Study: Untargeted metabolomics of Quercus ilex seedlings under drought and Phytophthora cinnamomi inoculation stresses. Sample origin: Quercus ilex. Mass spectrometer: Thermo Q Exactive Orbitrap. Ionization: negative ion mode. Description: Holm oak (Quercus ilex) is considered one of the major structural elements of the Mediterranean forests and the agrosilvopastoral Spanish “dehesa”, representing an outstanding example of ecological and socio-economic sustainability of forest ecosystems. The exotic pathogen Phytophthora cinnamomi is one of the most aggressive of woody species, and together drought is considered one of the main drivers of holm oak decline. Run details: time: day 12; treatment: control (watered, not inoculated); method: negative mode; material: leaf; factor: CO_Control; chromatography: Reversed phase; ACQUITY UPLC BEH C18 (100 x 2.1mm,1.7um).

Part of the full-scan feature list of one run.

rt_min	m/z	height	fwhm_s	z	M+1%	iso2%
3.94	409.0300	8.1e5	6	-	-	-
3.94	109.0290	3.2e6	2	1	8	-
3.94	401.0552	1.7e6	5	1	22	-
3.94	727.1930	1.2e6	3	1	38	-
3.94	689.1501	1.1e6	4	1	49	-
3.94	757.6152	1.1e6	2	-	-	-
3.94	164.0113	9.0e5	3	-	-	-
3.94	901.6479	8.9e5	4	2	55	-
3.94	289.7586	8.1e5	4	-	-	-
3.95	100.9335	4.4e6	3	-	-	-
3.95	123.0447	2.0e6	3	-	-	-
3.95	290.0581	1.9e6	3	-	-	-
3.95	115.9206	1.6e6	5	-	-	-
3.95	583.1623	1.1e6	4	-	-	-
3.95	205.0504	1.0e6	3	-	-	-
3.95	125.0239	3.2e6	1	-	-	-
3.95	385.0327	3.0e6	4	1	21	-
3.95	144.9233	1.5e6	5	-	-	-
3.95	291.4183	1.4e6	3	-	-	-
3.95	677.1265	1.3e6	5	-	-	-
3.95	144.7899	1.2e6	3	-	-	-
3.95	203.0712	1.1e6	4	-	-	-
3.95	313.0922	8.1e5	3	-	-	-
3.96	245.0816	6.7e6	4	1	15	-
3.96	72.2693	4.5e6	4	-	-	-
3.96	112.9888	3.2e6	9	-	-	-
3.96	130.9440	1.7e6	4	-	-	-
3.96	290.0886	1.5e6	4	-	-	-
3.96	286.7532	1.5e6	3	-	-	-
3.96	301.1035	1.4e6	3	-	-	-
3.96	221.0816	1.3e6	3	-	-	-
3.96	114.9339	1.2e6	5	-	-	-
3.96	121.0292	1.2e6	4	-	-	-
3.96	355.0301	9.3e5	4	-	-	-
3.96	159.0449	8.8e5	3	-	-	-
3.96	388.9966	8.6e5	5	-	-	-
3.96	150.0319	8.3e5	4	-	-	-
3.96	151.0399	7.3e6	11	-	-	-
3.96	869.2296	6.3e6	3	1	50	18
3.96	407.0072	4.1e6	5	-	-	-
3.96	109.0291	3.6e6	2	-	-	-
3.96	323.0327	2.2e6	3	-	-	-
3.96	149.0241	1.5e6	6	-	-	-
3.96	481.1343	1.5e6	4	-	-	-
3.96	179.0348	1.2e6	4	-	-	-
3.96	367.1244	1.0e6	3	-	-	-
3.96	197.0454	1.0e6	3	-	-	-
3.96	286.7617	9.9e5	3	-	-	-
3.97	100.9335	3.9e6	2	-	-	-
3.97	615.1280	9.1e5	4	-	-	-
3.97	657.2032	7.9e5	3	-	-	-
3.97	463.0881	5.0e6	3	1	23	-
3.97	465.1039	4.1e6	3	1	21	-
3.97	191.0196	2.9e6	6	-	-	-
3.97	165.0191	2.4e6	4	-	-	-
3.97	112.9807	1.3e6	3	-	-	-
3.97	421.0233	1.2e6	4	-	-	-
3.97	291.4117	9.9e5	3	-	-	-
3.98	288.3910	9.9e5	5	-	-	-
3.98	625.1554	8.2e5	2	1	44	-
3.99	163.0397	4.2e6	3	1	12	-
3.99	891.1332	3.1e6	2	2	101	-
3.99	747.6027	2.5e6	4	-	-	-
3.99	119.0500	1.7e6	3	-	-	-
3.99	451.1242	1.6e6	2	1	23	-
3.99	893.1461	1.0e6	3	2	76	-
3.99	901.1461	1.0e6	4	1	28	-
3.99	419.1555	9.2e5	3	-	-	-
3.99	204.0300	4.4e6	3	1	12	-
3.99	849.2036	9.6e5	2	-	-	-
4.00	91.0036	6.4e6	24	-	-	-
4.00	746.0939	3.9e6	3	-	-	-
4.00	435.0696	3.3e6	3	1	18	5
4.00	333.0614	1.1e6	5	-	-	-
4.00	345.1188	4.6e6	2	1	18	-
4.00	756.1068	2.3e6	3	2	79	-
4.00	487.1667	1.8e6	3	-	-	-
4.00	405.0806	1.4e6	3	-	-	-
4.01	451.1605	9.3e5	3	-	-	-
4.01	497.1668	8.2e5	3	1	22	-
4.01	425.1452	3.7e6	3	1	20	-
4.01	433.1350	1.9e6	2	1	21	-
4.01	112.9815	1.6e6	2	-	-	-
4.01	495.0780	1.5e6	3	1	22	-
4.01	584.6263	1.2e6	9	-	-	-
4.02	748.1092	7.1e6	3	2	77	-
4.02	319.0855	1.8e6	3	1	13	-
4.02	407.1920	1.2e6	3	1	20	-
4.03	377.1815	1.9e6	3	1	21	-
4.04	633.0732	3.1e6	3	1	29	8
4.04	584.1246	2.0e6	8	1	28	-
4.04	455.1559	1.3e6	3	1	21	32
4.04	830.0973	1.1e6	4	2	80	-
4.04	371.1345	2.1e6	3	1	23	-
4.05	112.9818	1.7e6	2	-	-	-
4.05	211.0611	9.8e5	3	-	-	-
4.05	423.0933	6.1e6	3	1	21	4
4.05	508.1009	1.0e6	3	2	72	-
4.05	521.0701	8.2e5	3	1	20	-
4.05	383.1193	7.8e5	3	1	19	-
4.06	355.0670	8.6e5	4	1	17	-
4.06	112.9813	2.1e6	3	-	-	-
4.07	593.1302	7.3e6	3	1	33	8
4.07	652.1328	2.0e6	4	2	65	-
4.07	433.0776	1.0e6	4	1	21	-
4.07	479.0832	9.9e5	4	1	23	-
4.07	728.1578	9.8e5	16	-	-	-
4.07	602.0627	9.8e5	5	2	69	-
4.08	481.0989	3.7e6	3	1	23	4
4.08	785.0844	1.3e6	3	1	40	12
4.08	607.1459	1.9e6	3	1	34	9
4.09	527.1403	2.1e6	3	1	26	-
4.09	395.1345	1.3e6	3	1	25	-
4.09	577.6322	8.3e5	4	-	-	-
4.10	881.1936	3.1e6	7	1	49	-
4.10	167.0349	1.4e6	4	-	-	-
4.10	465.1036	1.3e6	3	1	25	-
4.10	138.0560	1.3e6	3	-	-	-
4.11	720.1590	3.1e6	14	2	79	-
4.11	167.0713	2.5e6	2	1	11	-
4.11	387.0933	1.1e6	3	1	17	-
4.11	112.9819	2.1e6	4	-	-	-
4.11	300.1087	9.1e5	3	-	-	-
4.12	373.0927	1.2e6	3	1	22	-
4.12	417.1402	1.1e6	4	1	17	-
4.12	435.1508	9.0e5	3	1	19	-
4.12	591.1143	2.5e6	3	1	39	-
4.12	165.0556	1.0e6	3	-	-	-
4.13	389.1453	1.7e6	3	1	17	-
4.13	285.0403	1.0e6	3	1	17	-
4.13	287.0561	5.7e6	3	1	16	-
4.13	303.0509	4.0e6	4	1	16	-
4.13	413.1663	1.8e6	3	1	19	-
4.13	801.0792	1.1e6	3	1	40	12
4.14	675.1117	2.5e6	3	1	29	8
4.14	645.1235	8.5e5	3	1	36	-
4.14	617.1302	8.0e5	4	1	43	15
4.14	451.2186	7.2e6	3	1	22	4
4.14	499.0862	1.7e6	3	1	19	-
4.15	551.0391	5.6e6	3	2	48	-
4.15	421.1123	1.7e6	3	1	18	-
4.15	347.0770	1.2e6	3	1	20	-
4.15	329.0877	1.7e6	3	1	16	-
4.15	581.0912	1.4e6	3	1	27	-
4.15	375.0929	1.2e6	3	1	18	-
4.15	597.1068	1.1e6	5	1	27	-
4.15	391.1223	7.8e5	3	-	-	-
4.17	437.1089	2.4e6	3	1	18	-
4.17	652.0588	9.7e5	3	2	69	-
4.17	483.0783	4.2e6	3	1	23	5
4.17	501.1829	2.7e6	3	1	21	-
4.17	327.1084	2.6e6	3	1	16	-
4.18	652.1328	1.2e6	5	2	77	-
4.18	511.2029	9.7e5	3	1	27	-
4.18	297.0250	9.7e5	3	1	14	-
4.18	746.0942	8.0e5	3	2	92	-
4.19	457.1715	1.2e6	3	1	27	-
4.19	439.1608	1.2e6	3	1	21	-
4.19	584.1061	1.1e6	3	2	68	-
4.19	348.1299	7.0e6	3	1	18	3
4.19	377.0877	3.9e6	4	1	18	-
4.19	647.1982	1.6e6	4	1	37	9
4.19	469.0976	1.4e6	5	1	19	-
4.19	963.1754	7.9e5	4	1	57	21
4.20	181.0506	1.6e6	3	1	12	-
4.20	144.0454	6.4e6	3	1	9	-
4.20	256.0227	9.2e5	3	-	-	-
4.21	325.0928	7.5e6	3	1	16	2
4.21	747.1015	1.4e6	4	2	79	-
4.21	593.1303	1.4e6	3	1	30	-
4.21	431.1557	1.0e6	3	1	24	-
4.21	403.1245	1.1e6	3	1	19	-
4.21	677.2090	1.0e6	2	1	35	-
4.22	542.0337	2.4e6	4	2	54	-
4.22	469.1714	2.4e6	3	1	24	-
4.22	465.1038	1.2e6	3	1	29	-
4.23	447.1872	2.0e6	3	1	26	-
4.23	369.0825	5.7e6	3	1	19	3
4.23	689.1510	1.1e6	3	1	38	-
4.23	611.0678	9.2e5	3	2	70	-
4.24	121.0294	3.2e6	3	1	6	-
4.25	285.1343	6.1e6	3	1	15	2
4.25	112.9816	2.3e6	11	-	-	-
4.25	177.0193	1.7e6	3	1	11	-
4.25	527.1403	9.9e5	3	1	27	-
4.25	527.2345	9.0e5	4	1	31	-
4.26	567.0966	3.5e6	4	-	-	-
4.26	822.0998	1.1e6	3	2	85	-
4.26	347.1345	9.7e5	3	-	-	-
4.26	313.0929	9.3e5	3	1	19	-
4.27	382.1143	4.4e6	3	1	20	3
4.27	447.1639	1.2e6	3	1	18	-
4.27	827.1232	1.2e6	3	1	41	15
4.27	551.0808	3.1e6	4	1	23	6
4.27	511.1090	2.6e6	3	1	25	-
4.27	112.9818	2.1e6	7	-	-	-
4.27	175.0611	1.3e6	3	-	-	-
4.27	521.0906	1.2e6	4	1	25	-
4.27	445.1351	1.0e6	3	1	23	-
4.28	417.1402	2.3e6	3	1	23	-
4.28	401.1452	2.1e6	3	1	22	-
4.28	489.0807	1.8e6	4	1	24	31
4.28	568.1002	8.6e5	4	-	-	-
4.28	467.0361	8.0e5	3	2	52	-
4.29	525.2187	1.1e6	3	1	30	-
4.29	686.0653	1.0e6	6	-	-	-
4.30	451.2187	2.1e6	3	-	-	-
4.30	165.0192	1.8e6	4	1	11	-
4.30	259.0723	1.3e6	3	1	16	23
4.30	413.1665	1.3e6	3	1	18	-
4.30	650.0733	1.1e6	2	2	60	-
4.30	151.0400	5.4e6	6	-	-	-
4.30	647.1982	4.4e6	5	1	40	9
4.30	539.1405	2.5e6	2	1	29	-
4.30	541.1691	1.5e6	2	1	28	-
4.30	511.1795	1.1e6	3	1	24	-
4.30	471.1720	9.3e5	2	1	21	-
4.30	511.1458	8.1e5	2	1	26	-
4.31	579.1507	4.4e6	3	1	35	9
4.31	425.1454	2.6e6	4	1	23	-
4.31	677.2084	1.0e6	3	1	40	-
4.32	385.0565	8.4e5	3	1	22	-
4.32	177.0192	8.0e5	3	-	-	-
4.33	523.1666	2.1e6	2	1	26	7
4.33	449.1090	5.9e6	3	1	21	4
4.33	495.1146	2.1e6	3	1	27	-
4.33	319.0458	1.0e6	3	1	19	-
4.33	299.0406	1.0e6	3	-	-	-
4.33	325.1404	8.9e5	2	1	18	-
4.33	298.0931	8.6e5	3	1	19	-
4.34	179.0349	4.9e6	3	1	10	-
4.34	169.0142	2.4e6	6	1	8	-
4.34	535.0858	1.1e6	3	1	26	-
4.34	409.0598	2.3e6	3	1	20	-
4.34	112.9816	2.1e6	14	-	-	-
4.34	652.1327	1.1e6	6	2	77	-
4.35	391.1606	1.1e6	4	1	20	-
4.35	388.1248	8.6e5	3	-	-	-
4.35	391.1246	7.0e6	3	1	19	4
4.36	449.2029	7.1e6	3	1	23	-
4.36	483.1143	3.9e6	3	1	26	4
4.36	453.0675	3.0e6	3	1	22	5
4.36	453.1191	1.5e6	3	1	31	-
4.36	686.0650	1.0e6	3	2	80	-
4.37	325.0928	7.1e6	4	1	17	3
4.37	553.1534	8.6e5	3	1	17	-
4.37	384.1451	3.1e6	3	1	25	-
4.37	417.1405	1.7e6	3	1	18	-
4.37	175.0611	1.6e6	3	1	8	13
4.37	603.1354	8.9e5	3	1	36	-
4.37	423.0698	8.8e5	3	1	23	-
4.37	143.0349	8.6e5	8	-	-	-
4.38	729.1456	6.2e6	3	1	41	15
4.38	401.0877	3.6e6	3	1	20	5
4.38	247.0247	8.0e5	3	1	15	-
4.38	151.0400	5.4e6	3	-	-	-
4.38	357.1189	1.0e6	3	-	-	-
4.39	538.0557	1.9e6	3	2	55	-
4.39	677.2085	1.2e6	3	1	35	-
4.40	429.1037	5.2e6	3	1	22	3
4.40	451.2188	2.1e6	7	1	23	-
4.40	576.0533	1.1e6	3	2	55	-
4.40	395.1346	1.3e6	4	-	-	-
4.40	892.1412	9.1e5	3	2	98	-
4.41	355.1033	2.5e6	3	-	-	-
4.41	413.1664	1.1e6	3	1	19	-
4.41	436.0883	8.3e5	2	1	27	-
4.41	361.0928	7.9e5	3	1	19	-
4.42	356.0983	3.0e6	2	1	16	-
4.42	508.1008	1.4e6	3	2	63	-
4.42	347.0771	6.5e6	3	1	19	3
4.42	151.0400	5.7e6	9	-	-	-
4.42	393.1766	3.8e6	6	1	17	-
4.42	369.0825	2.6e6	5	-	-	-
4.42	597.1067	1.4e6	3	2	54	-
4.43	593.1301	2.4e6	3	1	29	8
4.43	371.0982	1.0e6	3	1	21	-
4.44	523.1666	4.3e6	3	1	24	7
4.44	259.0723	3.2e6	3	1	13	4
4.44	471.1719	8.4e5	3	1	22	-
4.45	437.1088	1.4e6	3	1	24	-
4.45	503.1766	1.1e6	3	1	22	-
4.45	447.1639	8.3e5	3	1	20	-
4.45	601.0546	7.9e5	3	2	57	-
4.46	407.0983	3.9e6	3	1	19	-
4.46	357.1190	2.5e6	3	1	19	-
4.46	469.0049	1.5e6	3	1	25	-
4.46	501.1707	1.0e6	2	1	26	-
4.47	645.1225	4.6e6	3	1	34	8
4.47	691.1282	2.2e6	3	1	36	8
4.47	623.1407	1.8e6	3	1	33	-
4.47	613.1118	1.7e6	3	1	30	33
4.48	477.1379	2.4e6	3	1	25	-
4.48	493.1541	2.0e6	3	1	25	-
4.48	575.1192	1.7e6	3	-	-	-
4.48	341.1239	1.4e6	3	1	18	-
4.48	415.1375	1.2e6	2	1	16	-
4.48	300.1087	5.3e6	2	1	16	-
4.48	576.1269	4.8e6	3	2	57	-
4.48	525.2186	2.7e6	3	1	28	-
4.48	351.1294	1.4e6	3	1	14	-
4.48	407.1451	8.2e5	3	1	25	-
4.49	748.1096	1.6e6	3	2	88	-
4.50	323.1345	9.9e5	3	-	-	-
4.50	436.0881	9.8e5	3	1	25	-
4.50	389.0878	8.9e5	8	1	23	-
4.50	471.1507	4.4e6	3	1	29	5
4.50	517.1559	9.4e5	3	1	28	-
4.51	319.0821	6.3e6	3	1	15	-
4.51	459.1508	5.2e6	3	1	23	5
4.51	395.1193	2.7e6	3	1	17	5
4.51	499.0650	1.6e6	3	1	25	-
4.51	287.0561	1.0e6	3	1	18	-
4.51	505.1564	8.0e5	3	-	-	-
4.51	433.0753	7.8e5	3	-	-	-
4.51	337.0928	4.1e6	3	1	16	-
4.51	541.0258	2.9e6	3	2	66	-
4.51	361.1052	1.1e6	1	-	-	-
4.52	265.0751	3.2e6	3	1	10	6
4.52	587.1981	3.2e6	3	1	26	8
4.52	241.1081	2.6e6	2	1	16	-
4.52	439.1221	2.3e6	2	1	16	-
4.52	639.1695	1.4e6	3	1	22	-
4.52	571.2030	1.4e6	3	1	37	-
4.52	593.1304	1.4e6	3	1	29	-
4.52	466.0282	1.1e6	3	2	56	-
4.52	609.1799	8.0e5	2	1	33	-
4.52	423.1061	2.0e6	3	1	21	-
4.52	427.1456	1.4e6	3	1	20	-
4.52	553.2136	8.4e5	3	1	27	-
4.53	327.0518	2.2e6	3	1	14	-
4.53	429.1035	1.2e6	3	1	28	-
4.53	229.0691	1.1e6	3	-	-	-
4.53	575.0443	8.0e5	3	1	22	-
4.53	323.0326	2.3e6	3	1	19	37
4.53	409.1503	1.1e6	3	1	28	-
4.53	259.0587	1.0e6	3	-	-	-
4.54	391.1012	4.2e6	3	1	17	-
4.54	407.1171	1.9e6	3	1	14	-
4.54	215.0350	1.6e6	3	1	11	-
4.54	217.0505	1.6e6	3	1	16	-
4.54	339.1195	1.3e6	2	1	15	-
4.54	617.1301	1.3e6	3	1	43	-
4.54	587.2554	1.2e6	2	1	25	-
4.54	562.0300	1.1e6	2	2	47	-
4.54	168.9893	7.9e5	5	-	-	-
4.54	467.1194	5.4e6	3	1	24	5
4.54	361.1120	2.9e6	3	1	16	-
4.54	125.0243	1.8e6	121	-	-	-
4.55	403.1609	3.1e6	2	1	18	-
4.55	387.1297	1.7e6	4	1	19	-
4.55	485.1876	1.2e6	3	1	20	-
4.55	617.0497	1.1e6	3	2	63	-
4.55	583.1641	1.1e6	3	1	25	-
4.56	377.1240	1.2e6	3	1	23	-
4.56	599.1800	1.0e6	2	1	16	-
4.56	419.1560	8.6e5	4	-	-	-
4.56	112.9819	2.5e6	18	-	-	-
4.56	471.1720	1.3e6	3	-	-	-
4.56	503.1771	1.1e6	3	1	25	-
4.57	91.0036	6.2e6	16	-	-	-
4.57	387.0487	4.3e6	3	1	17	-
4.57	335.0772	7.3e6	3	1	17	3
4.57	403.0645	4.3e6	3	1	20	3
4.57	357.0591	2.9e6	3	1	17	-
4.57	611.0677	2.3e6	3	2	63	-
4.57	325.0483	1.3e6	3	1	20	35
4.57	453.1038	1.2e6	2	1	21	-
4.58	501.1769	1.1e6	5	1	28	-
4.58	287.0561	1.0e6	3	1	16	26
4.58	541.1925	6.9e6	2	1	31	33
4.58	587.1981	2.0e6	3	1	30	-
4.58	363.1660	1.8e6	2	1	17	-
4.58	353.1452	8.1e5	2	-	-	-
4.59	429.1401	6.9e6	3	1	22	3
4.59	447.1508	5.4e6	3	1	21	3
4.59	508.1008	1.0e6	3	2	55	-
4.59	499.1611	9.4e5	4	1	31	-
4.59	639.1695	8.7e5	2	1	31	-
4.60	303.0873	1.6e6	3	1	16	-
4.60	159.0662	8.8e5	3	-	-	-
4.61	449.2029	5.9e6	3	1	24	-
4.61	395.1921	4.3e6	2	1	20	4
4.61	315.1086	1.2e6	3	1	14	-
4.61	112.9819	2.6e6	13	-	-	-
4.61	78.9590	2.6e6	39	-	-	-
4.62	413.1664	1.3e6	3	1	22	-
4.62	511.2029	1.2e6	3	1	24	-
4.62	425.0149	1.2e6	3	1	26	-
4.62	323.0326	1.1e6	3	1	20	32
4.62	521.1873	1.1e6	3	1	31	-
4.62	467.0832	1.0e6	3	1	29	-
4.62	375.1658	9.9e5	3	1	20	-
4.62	395.1194	9.5e5	2	1	19	-
4.63	363.1197	2.5e6	3	1	18	-
4.63	481.0987	1.8e6	3	1	25	-
4.63	533.1874	4.0e6	2	1	26	-
4.63	391.1012	2.3e6	3	1	14	-
4.63	361.1114	2.1e6	3	1	13	-
4.63	547.0859	2.0e6	3	1	24	-
